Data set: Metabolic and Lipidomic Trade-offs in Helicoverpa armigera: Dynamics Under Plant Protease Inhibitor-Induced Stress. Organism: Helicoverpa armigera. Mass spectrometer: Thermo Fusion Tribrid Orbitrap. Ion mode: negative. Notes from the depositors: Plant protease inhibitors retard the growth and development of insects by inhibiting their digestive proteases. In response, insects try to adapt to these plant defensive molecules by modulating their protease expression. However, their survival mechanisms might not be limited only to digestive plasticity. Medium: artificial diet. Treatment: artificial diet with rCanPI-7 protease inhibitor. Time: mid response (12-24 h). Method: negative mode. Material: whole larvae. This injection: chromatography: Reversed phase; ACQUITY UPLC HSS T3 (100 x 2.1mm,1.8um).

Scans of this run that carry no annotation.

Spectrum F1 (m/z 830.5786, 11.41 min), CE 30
over 33% | 279.2332 / 280.2365 / 281.2504 / 282.2520
8 to 33% | 283.2546 / 770.5618
up to 8% | 168.0430 / 224.0692 / 225.0726 / 277.2177 / 278.2209 / 284.2674 / 487.3018 / 489.3189 / 504.3117 / 505.3133 / 506.3181 / 507.3293 / 508.3315 / 769.5589

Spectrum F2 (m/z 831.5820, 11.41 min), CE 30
over 33% | 279.2332 / 280.2365 / 281.2489 / 282.2530 / 283.2547
8 to 33% | 281.2382 / 284.2565 / 771.5638
up to 8% | 78.0963 / 168.0431 / 224.0694 / 225.0724 / 237.8381 / 277.2172 / 278.2208 / 285.2714 / 352.7112 / 357.0486 / 406.4971 / 432.9170 / 505.3138 / 506.3175 / 507.3256 / 508.3337 / 509.3339 / 635.5468 / 652.8796 / 770.5614

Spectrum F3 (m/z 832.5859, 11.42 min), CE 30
over 33% | 279.2334 / 280.2365 / 281.2381 / 281.2508 / 282.2532 / 283.2548
8 to 33% | 103.9746 / 118.8944 / 284.2574 / 285.2625 / 606.0731 / 772.5652

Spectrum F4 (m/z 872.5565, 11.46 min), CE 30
over 33% | 112.9856 / 148.8295
8 to 33% | 89.0244 / 90.9486 / 113.9893 / 148.8110 / 148.8200 / 148.8402 / 148.8499 / 148.8588 / 148.8859 / 180.0330 / 279.2341 / 292.2072 / 690.5680 / 711.3468 / 751.9172 / 786.3732

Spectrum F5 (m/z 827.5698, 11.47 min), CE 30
over 33% | 279.2330 / 280.2364
up to 8% | 78.0002 / 130.0579 / 168.0426 / 168.1255 / 175.1562 / 277.2177 / 278.2210 / 281.2493 / 282.2522 / 307.6844 / 407.8867 / 407.9683 / 504.3100 / 505.3144 / 767.5460

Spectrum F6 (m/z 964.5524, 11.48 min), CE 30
over 33% | 112.9855
up to 8% | 78.0887 / 197.8575 / 237.7453 / 279.7093 / 371.9367 / 458.8511 / 597.6621 / 639.2778

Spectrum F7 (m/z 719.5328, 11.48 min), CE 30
over 33% | 256.2365 / 281.2485 / 282.2520 / 283.2550
8 to 33% | 255.2331 / 257.2397 / 284.2574
up to 8% | 78.9586 / 140.0113 / 147.0222 / 258.2412 / 445.7278 / 453.2806 / 584.5678

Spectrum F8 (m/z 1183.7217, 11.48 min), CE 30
over 33% | 152.9958 / 279.2332
8 to 33% | 78.9588 / 277.2174 / 415.2253 / 433.2354
up to 8% | 89.8657 / 122.1049 / 171.0064 / 200.7919 / 353.0269 / 353.3393 / 380.3975 / 407.2324 / 413.2119 / 431.2220 / 432.2259 / 452.4830 / 475.2366 / 535.1009 / 627.1411 / 693.4512 / 716.4332

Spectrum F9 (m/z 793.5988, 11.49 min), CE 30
over 33% | 168.0430 / 277.2174 / 733.5786
8 to 33% | 78.9589 / 148.8326 / 278.2207 / 279.2331 / 280.2361
up to 8% | 85.8916 / 115.9994 / 122.9849 / 128.9412 / 148.8074 / 148.8156 / 148.8237 / 148.8415 / 148.8495 / 148.8577 / 148.8656 / 169.0466 / 170.0476 / 255.2326 / 256.2358 / 350.6985 / 443.9629 / 456.3288 / 463.3062 / 464.3144 / 465.3192 / 725.5325 / 731.5709 / 732.5733 / 733.6580 / 743.5451 / 748.7321

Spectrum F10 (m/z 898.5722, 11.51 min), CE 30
over 33% | 112.9855
up to 8% | 113.9890 / 114.9894 / 146.0833 / 194.9158 / 251.7280 / 268.1986 / 431.3869 / 470.5764 / 579.0759

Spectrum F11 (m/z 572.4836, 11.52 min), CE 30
over 33% | 142.0196 / 174.9215 / 247.7330 / 261.0477 / 268.2132 / 389.0013 / 410.0930

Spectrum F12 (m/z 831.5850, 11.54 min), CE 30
over 33% | 279.2343 / 280.2365 / 281.2485 / 282.2529 / 283.2541
8 to 33% | 277.2173 / 278.2209 / 281.2376 / 771.5660
up to 8% | 102.9566 / 168.0428 / 224.0692 / 236.1046 / 279.0882 / 284.2564 / 284.2693 / 285.2711 / 318.3587 / 505.3152 / 508.3302 / 770.5615

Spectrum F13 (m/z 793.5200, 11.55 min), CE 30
over 33% | 168.0429 / 277.2173 / 278.2207 / 733.5789
8 to 33% | 279.2329 / 280.2364 / 725.5306 / 732.5753
up to 8% | 78.9585 / 113.8808 / 149.0065 / 169.0463 / 170.0472 / 186.1919 / 196.9123 / 255.2328 / 256.2368 / 292.8860 / 405.8434 / 446.3018 / 465.3173 / 576.3596 / 731.5709 / 743.5613

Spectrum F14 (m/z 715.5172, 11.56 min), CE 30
over 33% | 255.2331 / 279.2331 / 280.2365
8 to 33% | 256.2365
up to 8% | 140.0117 / 196.0378 / 434.2656 / 452.2785 / 453.2815 / 476.8964 / 513.4806 / 704.0228 / 715.5140

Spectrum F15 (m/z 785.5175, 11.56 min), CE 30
over 33% | 255.2331 / 281.2487 / 282.2521
8 to 33% | 256.2365 / 279.2329 / 717.5245
up to 8% | 111.9883 / 140.0115 / 143.0289 / 167.8959 / 167.9156 / 196.0377 / 229.0856 / 291.8104 / 407.1492 / 440.0798 / 452.2784 / 453.2813 / 473.3447 / 531.3999 / 539.5758 / 689.7048 / 770.5451

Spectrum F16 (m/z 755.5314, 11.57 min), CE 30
over 33% | 687.5449
8 to 33% | 140.0117 / 277.2173 / 278.2215
up to 8% | 78.9587 / 119.0234 / 203.1695 / 254.0263 / 271.0426 / 279.2335 / 280.2362 / 295.2638 / 297.2787 / 298.2837 / 309.0831 / 320.3408 / 410.3229 / 670.8184 / 686.1063 / 687.4756 / 687.6136

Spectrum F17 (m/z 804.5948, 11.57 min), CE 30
over 33% | 168.0431 / 255.2332 / 256.2365 / 279.2330 / 280.2365 / 281.2389 / 744.5766
8 to 33% | 257.2392
up to 8% | 78.9589 / 99.0664 / 105.1036 / 169.0463 / 171.1379 / 177.0476 / 224.0694 / 282.2523 / 312.3286 / 331.9415 / 480.3107 / 481.3130 / 482.3158 / 505.3159 / 585.7584 / 641.3058 / 743.5668

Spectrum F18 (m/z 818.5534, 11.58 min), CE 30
over 33% | 279.2330 / 280.2365 / 281.2510
8 to 33% | 269.2489 / 270.2522 / 271.2548 / 277.2172 / 301.2173 / 758.5611
up to 8% | 79.0373 / 85.0304 / 100.0112 / 164.9955 / 168.0427 / 216.7820 / 256.1192 / 268.2367 / 271.0574 / 282.2524 / 283.2642 / 320.8498 / 388.9161 / 484.4238 / 506.3241 / 615.1139 / 768.5585

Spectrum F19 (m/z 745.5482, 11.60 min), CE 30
over 33% | 279.2331 / 280.2365 / 281.2376
8 to 33% | 282.2522 / 283.2543 / 283.2648 / 284.2689 / 285.2708
up to 8% | 140.0118 / 141.0149 / 142.0158 / 196.0380 / 197.0417 / 198.0421 / 282.2397 / 286.2733 / 463.2991 / 480.3043 / 481.3112 / 482.3157 / 483.3189 / 685.5319 / 745.5510

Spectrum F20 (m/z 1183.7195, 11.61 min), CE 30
over 33% | 152.9958 / 279.2329
8 to 33% | 78.9587 / 277.2167 / 415.2259 / 431.2219 / 433.2354
up to 8% | 97.0870 / 109.0591 / 251.0515 / 333.8198 / 368.3866 / 413.2109 / 487.2480 / 693.4547 / 695.4672 / 1050.1586

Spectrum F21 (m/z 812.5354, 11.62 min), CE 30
over 33% | 279.2330 / 280.2364
8 to 33% | 281.2385 / 281.2498 / 282.2522 / 283.2667 / 284.2677 / 285.2707 / 744.5453
up to 8% | 77.1071 / 123.8767 / 135.0349 / 140.0113 / 157.8392 / 196.0378 / 197.0428 / 478.5181 / 480.3062 / 481.3121 / 482.3159

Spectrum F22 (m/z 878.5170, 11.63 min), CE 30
over 33% | 279.2330 / 742.5399
8 to 33% | 281.2485 / 283.2644
up to 8% | 106.8812 / 107.8954 / 112.9852 / 204.1465 / 211.9791 / 343.1308 / 451.4697 / 462.2983 / 480.3092 / 624.3434 / 678.0871 / 863.1702

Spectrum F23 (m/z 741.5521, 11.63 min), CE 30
over 33% | 279.2330 / 280.2364 / 281.2487 / 282.2520
8 to 33% | 277.2173 / 278.2208 / 283.2646 / 284.2681
up to 8% | 101.0565 / 140.0115 / 196.0380 / 406.8534 / 406.9668 / 476.2780 / 478.2938 / 479.2957

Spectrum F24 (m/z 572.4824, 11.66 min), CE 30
over 33% | 120.8970 / 159.8149 / 328.7320 / 510.7442

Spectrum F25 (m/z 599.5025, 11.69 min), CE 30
over 33% | 553.5030
8 to 33% | 85.1149 / 122.8527 / 143.8376 / 209.2421 / 311.9948 / 314.9856 / 394.0209 / 434.8198 / 435.7747 / 527.1439 / 535.2814

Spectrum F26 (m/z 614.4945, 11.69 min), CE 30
over 33% | 568.5304
8 to 33% | 578.5173
up to 8% | 180.0035 / 258.2439 / 327.2891 / 354.3369 / 421.8073 / 550.5197 / 606.8159

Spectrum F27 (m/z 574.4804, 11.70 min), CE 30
over 33% | 148.8158 / 148.8243 / 148.8347 / 148.8537
8 to 33% | 77.0992 / 97.1101 / 121.9494 / 136.9496 / 136.9722 / 148.8066 / 148.8430 / 148.8624 / 161.0812 / 177.0233 / 482.5215

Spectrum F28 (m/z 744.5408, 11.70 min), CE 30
over 33% | 279.2333 / 280.2366 / 281.2400 / 284.2678
8 to 33% | 282.2521 / 283.2660 / 285.2708
up to 8% | 140.0118 / 196.0381 / 480.3087 / 481.3131 / 482.3156 / 744.5469

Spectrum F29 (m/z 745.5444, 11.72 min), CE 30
over 33% | 279.2331 / 280.2365 / 281.2380
8 to 33% | 282.2411 / 282.2533 / 283.2639 / 284.2683 / 285.2707
up to 8% | 140.0120 / 142.0155 / 142.9680 / 148.0339 / 196.0380 / 198.0422 / 286.2741 / 464.3052 / 481.3116 / 482.3156 / 483.3187 / 610.7022 / 685.5316 / 745.5509

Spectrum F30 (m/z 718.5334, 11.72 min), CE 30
over 33% | 281.2488 / 282.2520 / 283.2552
8 to 33% | 140.0117 / 255.2333 / 256.2365 / 257.2395
up to 8% | 78.9588 / 139.0067 / 187.0877 / 229.0724 / 237.7804 / 254.2214 / 407.1122 / 426.0334

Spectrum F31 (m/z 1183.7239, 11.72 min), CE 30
over 33% | 152.9958 / 279.2329
8 to 33% | 78.9588 / 277.2174 / 415.2270 / 431.2221 / 433.2362
up to 8% | 106.0726 / 139.1230 / 171.0065 / 174.9042 / 255.8417 / 265.3313 / 319.1814 / 413.2094 / 550.7812 / 693.4552

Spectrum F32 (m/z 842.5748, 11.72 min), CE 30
over 33% | 112.9855 / 277.2174 / 279.2330 / 295.2643
8 to 33% | 297.2798 / 714.5640 / 782.5715
up to 8% | 77.8853 / 131.0815 / 133.0398 / 168.0429 / 259.8627 / 281.2495 / 350.9989 / 407.1549 / 407.1881 / 502.4646 / 520.3398

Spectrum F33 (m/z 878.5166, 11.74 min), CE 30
over 33% | 279.2330
8 to 33% | 281.2486 / 283.2642 / 742.5399
up to 8% | 81.9132 / 83.0975 / 112.9852 / 195.1645 / 196.0379 / 275.0289 / 279.2585 / 282.2365 / 406.3153 / 480.3109 / 496.0267 / 513.0317

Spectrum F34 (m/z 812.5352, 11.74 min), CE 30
over 33% | 279.2330 / 280.2364
8 to 33% | 281.2373 / 282.2521 / 283.2658 / 284.2678 / 744.5496
up to 8% | 140.0113 / 152.9342 / 231.1842 / 261.8171 / 285.2703 / 481.3134 / 482.3191 / 752.5677

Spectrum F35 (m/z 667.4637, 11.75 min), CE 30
over 33% | 667.4619
8 to 33% | 451.4524
up to 8% | 106.1415 / 123.9374 / 131.0197 / 136.9542 / 185.1503 / 204.9654 / 213.0526

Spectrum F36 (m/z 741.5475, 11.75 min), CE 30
over 33% | 277.2176 / 279.2330 / 280.2365 / 281.2489 / 282.2520
8 to 33% | 278.2207 / 283.2647 / 284.2673
up to 8% | 77.0475 / 95.9221 / 140.0114 / 196.0380 / 351.7758 / 373.1751 / 386.0005 / 479.2954 / 635.0275

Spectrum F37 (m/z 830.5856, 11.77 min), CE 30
over 33% | 281.2488
up to 8% | 168.0431 / 224.0694 / 279.2336 / 280.2368 / 282.2521 / 488.3148 / 506.3255 / 770.5705

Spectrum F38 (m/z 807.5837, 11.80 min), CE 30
over 33% | 255.2330 / 256.2365 / 281.2488 / 282.2521 / 283.2552
8 to 33% | 168.0431 / 257.2392 / 284.2583 / 747.5826
up to 8% | 78.9587 / 86.9082 / 94.0248 / 169.0471 / 170.0472 / 204.7771 / 224.0697 / 258.2421 / 269.2483 / 279.2326 / 280.2366 / 375.2118 / 375.7470 / 481.3124 / 482.3153 / 483.3198 / 592.7496 / 619.8964 / 728.7548 / 746.5765 / 757.5903

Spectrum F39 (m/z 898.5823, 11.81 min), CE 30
over 33% | 112.9855
8 to 33% | 281.2485
up to 8% | 126.9053 / 189.8035 / 334.2050

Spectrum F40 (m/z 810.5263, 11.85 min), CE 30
over 33% | 279.2330
8 to 33% | 281.2487 / 283.2644 / 742.5405
up to 8% | 140.0115 / 196.0377 / 462.2984 / 480.3107
